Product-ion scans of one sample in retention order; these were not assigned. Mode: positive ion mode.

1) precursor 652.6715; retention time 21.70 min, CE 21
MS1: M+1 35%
88.069, 14
88.112, 100
275.959, 14
277.179, 15
418.184, 14

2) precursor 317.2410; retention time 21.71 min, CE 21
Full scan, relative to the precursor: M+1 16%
71.920, 7
102.128, 100
176.190, 7
208.991, 7

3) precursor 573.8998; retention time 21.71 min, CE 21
61.083, 77
74.004, 80
102.128, 95
125.120, 90
346.043, 89
401.946, 100
431.963, 82
516.125, 76
524.231, 90
524.723, 92

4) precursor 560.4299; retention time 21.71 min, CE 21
63.010, 36
70.996, 38
89.950, 33
141.073, 37
143.028, 34
170.154, 100
207.845, 34
270.726, 35
370.218, 33
541.499, 36

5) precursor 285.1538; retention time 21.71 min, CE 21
116.966, 43
159.013, 57
169.970, 9
183.201, 8
201.060, 34
241.092, 27
243.107, 71
285.154, 100

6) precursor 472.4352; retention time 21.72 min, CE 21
87.057, 38
96.895, 41
102.128, 100
199.989, 43
265.014, 39

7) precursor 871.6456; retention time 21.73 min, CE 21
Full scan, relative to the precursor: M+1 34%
114.063, 11
209.201, 100
511.538, 9
623.823, 10
813.932, 9

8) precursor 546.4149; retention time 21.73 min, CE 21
127.962, 37
156.138, 100
163.934, 38
206.978, 33
301.770, 39
407.870, 38
428.500, 39

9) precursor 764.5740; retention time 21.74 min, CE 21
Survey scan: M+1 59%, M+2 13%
102.128, 100
764.574, 34

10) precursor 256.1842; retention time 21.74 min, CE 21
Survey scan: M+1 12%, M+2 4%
125.107, 1
194.009, 4
256.184, 100

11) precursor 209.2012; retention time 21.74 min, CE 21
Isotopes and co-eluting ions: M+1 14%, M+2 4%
127.123, 1
149.023, 4
167.034, 1
209.201, 100

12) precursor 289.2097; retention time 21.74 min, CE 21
88.112, 100
92.041, 10
116.014, 10

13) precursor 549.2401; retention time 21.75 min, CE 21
65.013, 79
69.914, 96
82.937, 81
102.128, 100
120.930, 78
122.002, 76
123.905, 71
130.123, 69
261.951, 85
354.004, 93
379.397, 77
384.453, 98
490.040, 77
491.838, 78

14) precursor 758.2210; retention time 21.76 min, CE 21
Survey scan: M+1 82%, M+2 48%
149.045, 11
221.084, 6
239.095, 7
281.051, 15
299.061, 23
309.142, 3
341.018, 6
344.976, 5
355.070, 12
359.029, 18
415.036, 12
429.088, 12
503.107, 14
758.221, 100

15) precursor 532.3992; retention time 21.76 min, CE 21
142.123, 100
159.088, 19
249.090, 19
364.152, 20

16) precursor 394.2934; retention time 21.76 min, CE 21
121.962, 30
123.941, 30
151.975, 34
209.117, 100
313.024, 32

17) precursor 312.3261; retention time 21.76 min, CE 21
67.009, 8
243.861, 8
259.144, 8
312.326, 100

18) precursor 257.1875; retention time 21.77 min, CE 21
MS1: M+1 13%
57.061, 1
61.965, 1
74.078, 1
87.953, 1
110.882, 1
130.982, 2
176.002, 1
180.203, 1
195.012, 1
196.005, 1
202.230, 1
257.187, 100

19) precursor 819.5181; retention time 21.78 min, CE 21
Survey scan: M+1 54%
91.906, 62
116.933, 53
127.866, 56
156.175, 100
170.853, 56
264.758, 61
290.047, 61
451.193, 60
609.872, 65

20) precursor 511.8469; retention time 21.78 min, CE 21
69.924, 59
89.060, 78
157.805, 71
199.180, 68
327.202, 100
356.414, 60
469.803, 66

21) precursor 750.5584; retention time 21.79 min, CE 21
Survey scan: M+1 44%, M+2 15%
88.112, 100
750.558, 52

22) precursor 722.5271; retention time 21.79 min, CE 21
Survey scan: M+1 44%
76.030, 2
79.907, 3
202.090, 4
495.265, 8
551.328, 24
607.389, 26
663.452, 32
722.526, 100

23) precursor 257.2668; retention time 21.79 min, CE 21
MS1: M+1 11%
73.965, 1
88.076, 1
114.066, 1
130.982, 2
140.159, 1
195.013, 2
237.879, 1
257.267, 100

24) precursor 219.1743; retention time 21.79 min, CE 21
167.162, 3
176.972, 3
177.090, 3
219.174, 100

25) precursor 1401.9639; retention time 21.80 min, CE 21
182.054, 86
412.428, 96
497.232, 90
626.917, 94
771.521, 100
1184.061, 93

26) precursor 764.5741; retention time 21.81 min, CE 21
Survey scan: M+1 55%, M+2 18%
102.128, 100
103.131, 31
117.971, 12
124.986, 13
159.895, 11
215.155, 13
260.132, 12
385.930, 12
500.815, 13
708.160, 14

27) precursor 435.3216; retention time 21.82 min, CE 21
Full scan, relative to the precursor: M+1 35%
69.998, 32
98.098, 30
101.894, 32
348.934, 31
353.235, 28
356.731, 32
385.080, 28
435.327, 100

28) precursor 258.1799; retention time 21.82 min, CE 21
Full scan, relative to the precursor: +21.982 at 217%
61.914, 2
74.050, 3
101.864, 3
162.904, 3
183.808, 3
196.004, 4
226.819, 3
258.179, 100

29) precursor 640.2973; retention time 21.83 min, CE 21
96.113, 14
102.128, 100
103.956, 13
135.028, 13
250.796, 13
450.216, 16
482.673, 15
566.565, 16

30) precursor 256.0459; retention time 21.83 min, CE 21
194.009, 63
256.046, 100

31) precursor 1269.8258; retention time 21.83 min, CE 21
133.580, 100
220.107, 92
322.764, 80
364.586, 76

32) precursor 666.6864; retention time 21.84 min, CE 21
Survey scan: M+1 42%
75.991, 6
102.128, 100
289.751, 6
306.698, 7
565.569, 9
626.287, 6
661.805, 6
666.687, 16

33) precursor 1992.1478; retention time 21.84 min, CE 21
162.226, 83
264.836, 81
425.565, 94
534.754, 88
575.482, 86
786.856, 100
813.357, 94
1238.846, 92

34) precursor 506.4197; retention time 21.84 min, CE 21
57.011, 58
72.903, 67
87.044, 71
89.060, 79
116.107, 100
127.849, 62
133.086, 86
401.128, 83

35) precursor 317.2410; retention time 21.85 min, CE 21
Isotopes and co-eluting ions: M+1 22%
64.977, 14
102.128, 100
104.132, 17
105.115, 15
137.821, 14
194.772, 12
231.958, 12

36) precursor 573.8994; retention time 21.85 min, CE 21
102.128, 44
103.860, 43
105.070, 100
112.935, 45
122.048, 41
184.233, 43
220.022, 39
226.116, 39
229.163, 41
334.739, 41
537.073, 43
546.872, 46

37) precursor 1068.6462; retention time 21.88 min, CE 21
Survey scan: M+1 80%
133.086, 15
520.246, 5
708.619, 6
1068.648, 100

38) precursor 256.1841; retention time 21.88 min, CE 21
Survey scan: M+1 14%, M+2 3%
125.107, 1
194.009, 3
256.184, 100

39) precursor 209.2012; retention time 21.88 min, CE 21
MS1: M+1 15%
149.023, 3
209.201, 100

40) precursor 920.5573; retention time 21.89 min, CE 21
105.070, 15
133.086, 11
181.982, 5
196.793, 6
269.155, 6
286.733, 6
467.125, 5
532.630, 5
920.557, 100

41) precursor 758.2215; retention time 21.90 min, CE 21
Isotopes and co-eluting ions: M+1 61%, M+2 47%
149.045, 7
167.055, 5
184.073, 11
221.084, 9
239.094, 8
281.051, 11
299.062, 27
341.018, 8
355.070, 11
359.029, 16
415.037, 15
429.089, 10
503.108, 14
758.222, 100

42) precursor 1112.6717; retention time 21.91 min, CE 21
133.086, 18
225.128, 10
242.011, 8
281.867, 8
314.141, 8
379.013, 8
386.467, 11
649.377, 8
765.206, 7
1112.672, 100

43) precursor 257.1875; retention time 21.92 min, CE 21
63.049, 1
73.919, 1
138.184, 1
194.009, 2
195.012, 3
216.185, 1
257.188, 100

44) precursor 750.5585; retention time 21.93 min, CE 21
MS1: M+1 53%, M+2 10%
88.112, 100
750.558, 60

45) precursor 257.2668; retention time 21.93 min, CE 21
58.969, 2
88.875, 2
98.075, 2
161.988, 2
195.012, 2
196.005, 2
197.234, 2
257.267, 100

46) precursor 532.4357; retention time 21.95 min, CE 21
142.123, 100
227.937, 40
231.027, 43
318.030, 44
385.757, 41

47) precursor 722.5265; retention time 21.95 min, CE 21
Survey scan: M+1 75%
89.060, 7
222.199, 7
240.957, 8
495.267, 11
551.330, 20
607.392, 35
610.479, 8
663.455, 36
722.526, 100

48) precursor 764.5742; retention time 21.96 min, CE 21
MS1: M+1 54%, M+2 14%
102.128, 100
764.574, 32

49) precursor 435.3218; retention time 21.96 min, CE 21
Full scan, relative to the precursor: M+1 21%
178.134, 61
225.895, 51
272.049, 50
329.038, 49
435.326, 100

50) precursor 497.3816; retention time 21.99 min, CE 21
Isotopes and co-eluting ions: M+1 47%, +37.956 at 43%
56.983, 9
92.948, 8
170.814, 7
234.976, 8
266.127, 10
326.384, 8
349.679, 8
380.771, 8
497.382, 100

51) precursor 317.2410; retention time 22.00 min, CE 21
56.928, 22
102.128, 100
157.952, 23

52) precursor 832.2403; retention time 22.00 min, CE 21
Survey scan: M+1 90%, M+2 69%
88.909, 5
149.045, 7
221.085, 13
239.094, 5
281.052, 9
299.061, 16
355.070, 40
415.036, 10
427.750, 5
429.090, 11
681.666, 5
832.240, 100

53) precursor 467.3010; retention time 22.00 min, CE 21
124.081, 7
133.086, 43
177.112, 20
199.126, 15
221.138, 12
318.792, 33
336.804, 11
363.789, 7
408.787, 100
426.798, 49
450.275, 7
458.787, 44
459.292, 8
467.302, 78

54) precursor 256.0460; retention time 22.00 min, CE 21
125.107, 8
194.009, 61
256.046, 100

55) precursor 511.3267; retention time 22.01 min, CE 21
107.968, 4
133.086, 31
177.112, 11
199.125, 6
221.138, 11
323.232, 4
502.814, 24
503.316, 9
511.327, 100

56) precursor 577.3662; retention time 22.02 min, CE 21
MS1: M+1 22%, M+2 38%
133.086, 21
177.112, 14
480.725, 5
497.135, 5
508.288, 5
568.853, 14
569.355, 6
573.968, 5
577.366, 100

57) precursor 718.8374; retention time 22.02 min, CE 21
95.902, 80
226.952, 87
292.266, 74
310.913, 100
335.001, 82
344.424, 70
518.121, 90
544.232, 85
625.001, 81

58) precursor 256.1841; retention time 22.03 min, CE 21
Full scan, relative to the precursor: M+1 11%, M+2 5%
120.003, 1
125.107, 1
194.009, 4
256.184, 100

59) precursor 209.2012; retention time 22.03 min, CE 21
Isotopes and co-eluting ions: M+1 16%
149.023, 2
209.201, 100

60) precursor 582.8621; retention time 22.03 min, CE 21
70.410, 94
75.219, 96
138.001, 90
156.272, 87
503.559, 93
511.590, 100

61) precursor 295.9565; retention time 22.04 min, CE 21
90.977, 20
125.107, 42
207.186, 100
295.957, 8

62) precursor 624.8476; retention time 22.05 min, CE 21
88.112, 100
158.964, 28
216.924, 35
221.084, 26
239.095, 29
295.105, 30
320.790, 17
325.999, 18
488.872, 29
556.858, 21
564.774, 18

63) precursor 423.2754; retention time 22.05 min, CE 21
69.914, 44
89.060, 47
133.086, 48
177.112, 49
223.066, 32
268.197, 32
269.849, 37
278.321, 37
318.004, 31
414.764, 100
423.276, 53

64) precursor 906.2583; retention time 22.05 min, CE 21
226.952, 56
294.939, 17
355.069, 38
429.089, 29
442.059, 13
481.123, 15
634.878, 16
702.856, 16
906.261, 100

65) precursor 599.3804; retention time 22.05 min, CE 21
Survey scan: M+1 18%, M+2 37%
133.086, 25
167.810, 4
177.113, 14
221.137, 5
296.680, 5
355.281, 4
356.677, 5
373.877, 5
599.379, 100

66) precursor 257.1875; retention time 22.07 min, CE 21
105.991, 1
195.013, 5
196.005, 2
237.962, 1
257.187, 100

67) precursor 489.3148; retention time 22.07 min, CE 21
133.086, 34
175.098, 8
177.112, 26
359.926, 7
377.186, 10
390.804, 8
413.403, 7
433.250, 13
480.802, 34
481.304, 16
489.314, 100

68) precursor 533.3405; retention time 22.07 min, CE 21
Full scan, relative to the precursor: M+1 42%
133.086, 35
177.112, 16
199.126, 9
207.991, 4
221.138, 10
357.254, 4
457.807, 4
524.827, 26
525.329, 15
525.824, 5
533.341, 100

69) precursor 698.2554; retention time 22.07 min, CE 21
116.984, 21
133.086, 22
149.045, 22
221.085, 23
239.095, 27
295.103, 30
299.063, 27
356.385, 20
405.300, 22
522.499, 20
698.260, 100

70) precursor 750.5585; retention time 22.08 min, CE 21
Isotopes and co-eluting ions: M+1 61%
88.112, 100
750.558, 61

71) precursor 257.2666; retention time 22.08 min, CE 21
51.998, 2
55.084, 2
152.948, 2
195.013, 3
196.005, 3
257.267, 100

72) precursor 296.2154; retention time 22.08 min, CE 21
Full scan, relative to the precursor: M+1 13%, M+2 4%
76.963, 14
106.039, 15
125.107, 51
126.111, 24
207.186, 33
208.189, 100

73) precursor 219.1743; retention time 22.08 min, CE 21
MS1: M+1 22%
82.945, 5
127.022, 3
219.174, 100

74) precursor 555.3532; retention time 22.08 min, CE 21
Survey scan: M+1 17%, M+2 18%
133.086, 100
158.964, 89
163.204, 43
166.892, 47
216.924, 79
371.228, 90
499.991, 48

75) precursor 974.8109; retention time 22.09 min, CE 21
104.053, 38
132.098, 28
133.086, 28
179.068, 29
193.140, 26
226.952, 100
294.939, 57
308.191, 28
362.925, 36
476.475, 28
618.393, 26
678.316, 36
814.835, 35
832.893, 26

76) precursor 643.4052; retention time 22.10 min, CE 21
158.946, 6
168.023, 6
177.112, 22
221.139, 9
335.027, 6
484.418, 7
643.406, 100

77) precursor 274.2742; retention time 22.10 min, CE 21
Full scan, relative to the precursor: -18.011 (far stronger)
52.677, 4
57.204, 4
57.473, 4
60.403, 4
63.602, 5
71.488, 4
76.957, 5
89.812, 5
120.229, 5
167.553, 5
175.538, 5
189.555, 4
270.605, 5
274.274, 100

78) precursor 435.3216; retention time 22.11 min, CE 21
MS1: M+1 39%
50.682, 91
52.256, 74
56.965, 86
57.397, 74
60.780, 80
89.060, 100
106.511, 97
131.302, 86
263.508, 90

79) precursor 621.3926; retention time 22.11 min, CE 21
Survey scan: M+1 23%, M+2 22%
133.086, 25
155.187, 4
177.112, 12
193.066, 4
199.125, 4
214.014, 4
221.138, 8
354.841, 4
371.828, 4
399.031, 3
414.853, 4
612.881, 9
613.378, 4
621.393, 100

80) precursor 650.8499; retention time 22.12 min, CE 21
91.058, 96
183.097, 100
222.229, 75
240.148, 80
261.246, 82
337.783, 84

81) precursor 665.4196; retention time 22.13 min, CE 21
155.002, 4
177.112, 7
218.998, 4
221.138, 5
541.516, 5
552.334, 5
553.334, 5
609.394, 9
656.902, 5
665.417, 100

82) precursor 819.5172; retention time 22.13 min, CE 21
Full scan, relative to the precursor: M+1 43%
85.931, 67
106.135, 64
194.052, 74
250.313, 67
467.986, 68
708.644, 74
819.519, 100

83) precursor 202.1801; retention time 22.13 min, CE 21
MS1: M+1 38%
112.112, 14
170.154, 55
177.957, 10
184.170, 100
193.850, 7
200.062, 16
202.180, 62

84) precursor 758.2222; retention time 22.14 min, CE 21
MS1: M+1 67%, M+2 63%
149.045, 7
221.085, 4
225.043, 4
239.096, 6
281.051, 15
299.062, 23
341.019, 10
344.976, 3
355.069, 10
359.028, 14
415.037, 13
429.089, 10
503.109, 7
758.222, 100

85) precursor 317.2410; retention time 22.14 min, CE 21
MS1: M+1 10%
59.033, 39
102.128, 100
120.003, 48
182.963, 36
243.242, 37
299.160, 45

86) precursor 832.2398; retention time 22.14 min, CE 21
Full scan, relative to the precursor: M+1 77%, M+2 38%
149.045, 4
158.124, 4
201.070, 4
221.084, 11
239.095, 13
281.051, 10
299.063, 17
355.070, 50
415.038, 12
832.238, 100

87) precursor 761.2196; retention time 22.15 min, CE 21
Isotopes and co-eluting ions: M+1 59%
89.060, 12
90.038, 10
91.058, 10
184.073, 55
196.997, 11
226.952, 16
299.061, 15
300.064, 14
301.058, 13
319.160, 11
333.205, 9
384.116, 10
494.828, 12
761.220, 100

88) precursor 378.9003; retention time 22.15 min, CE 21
54.349, 58
74.568, 70
89.476, 51
103.482, 61
116.251, 60
127.638, 62
154.558, 60
174.938, 100
181.420, 59
209.474, 57
217.096, 73
298.867, 64
316.535, 60

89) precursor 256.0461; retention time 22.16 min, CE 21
120.003, 20
125.107, 8
194.009, 68
256.046, 100

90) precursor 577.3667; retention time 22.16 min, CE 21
133.086, 21
145.021, 4
155.099, 9
173.046, 5
177.112, 12
221.139, 11
265.165, 4
520.758, 4
568.852, 8
577.367, 100

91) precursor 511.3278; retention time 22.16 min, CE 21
133.086, 34
151.982, 11
177.113, 18
221.139, 16
237.900, 12
256.064, 10
259.322, 10
352.261, 11
459.967, 14
502.814, 22
503.315, 17
511.328, 100

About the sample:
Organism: Homo sapiens; human cytomegalovirus
MS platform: Thermo Orbitrap Exploris 240
This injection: time: 72 hours post infection; strain: primary human foreskin fibroblasts (HFF); treatment: HCMV infection with phosphonoacetic acid; material: cultured primary fibroblast cells; dose: 100 ug/mL; method: positive mode, reversed phase C18
Dataset: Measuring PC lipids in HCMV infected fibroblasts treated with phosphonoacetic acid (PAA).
